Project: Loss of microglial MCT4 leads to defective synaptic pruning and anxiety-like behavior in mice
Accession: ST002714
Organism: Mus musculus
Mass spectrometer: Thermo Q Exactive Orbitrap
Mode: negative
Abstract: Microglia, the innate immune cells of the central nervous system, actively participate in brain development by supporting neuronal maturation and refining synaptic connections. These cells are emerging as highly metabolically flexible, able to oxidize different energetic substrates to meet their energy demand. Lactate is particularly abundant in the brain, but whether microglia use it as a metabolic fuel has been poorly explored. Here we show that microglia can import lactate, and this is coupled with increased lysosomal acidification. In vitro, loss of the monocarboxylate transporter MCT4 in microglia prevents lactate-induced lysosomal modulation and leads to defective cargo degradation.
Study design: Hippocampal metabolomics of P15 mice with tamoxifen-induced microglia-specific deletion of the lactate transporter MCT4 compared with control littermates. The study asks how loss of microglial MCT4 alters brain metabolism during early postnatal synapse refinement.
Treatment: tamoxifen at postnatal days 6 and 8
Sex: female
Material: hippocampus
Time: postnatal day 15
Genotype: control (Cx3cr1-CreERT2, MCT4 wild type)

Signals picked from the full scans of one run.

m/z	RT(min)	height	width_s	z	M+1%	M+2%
127.075	2.73	3.9e3	4	-	-	-
149.993	2.73	3.7e3	4	-	-	-
110.974	2.73	3.3e3	4	-	-	-
219.175	2.74	5.2e3	16	-	-	-
267.233	2.78	5.9e4	4	1	18	-
415.306	2.78	4.6e4	3	-	-	-
391.262	2.78	1.6e4	3	-	-	-
125.899	2.79	5.8e3	5	-	-	-
840.552	2.79	3.9e3	3	-	-	-
738.508	2.80	6.6e4	29	1	48	12
125.899	2.80	8.4e3	7	-	-	-
882.528	2.80	8.0e3	8	-	-	-
404.328	2.80	5.7e3	21	-	-	-
614.357	2.80	5.5e3	9	-	-	-
330.291	2.80	5.0e3	3	-	-	-
443.257	2.80	4.9e3	4	-	-	-
169.086	2.80	4.5e3	4	-	-	-
84.949	2.80	4.5e3	3	-	-	-
403.288	2.80	3.9e3	5	-	-	-
221.081	2.80	3.7e3	5	-	-	-
125.023	2.80	3.6e3	6	-	-	-
97.578	2.80	3.4e3	4	-	-	-
552.273	2.80	3.9e4	8	1	29	-
116.924	2.80	8.7e3	15	-	-	-
240.100	2.80	4.9e3	4	-	-	-
742.539	2.80	4.5e3	6	-	-	-
701.540	2.80	4.3e3	4	-	-	-
352.205	2.80	3.6e3	4	-	-	-
367.242	2.83	1.5e4	3	-	-	-
179.056	2.84	4.3e3	3	-	-	-
116.024	2.85	1.1e5	3	-	-	-
91.029	2.85	9.6e4	7	-	-	-
117.019	2.85	9.0e4	3	-	-	-
118.003	2.85	8.3e4	3	-	-	-
100.998	2.85	7.5e4	2	-	-	-
94.003	2.85	5.9e4	2	-	-	-
69.008	2.85	5.9e4	3	-	-	-
97.003	2.85	5.8e4	2	-	-	-
80.000	2.85	5.3e4	3	-	-	-
103.016	2.85	4.3e4	3	-	-	-
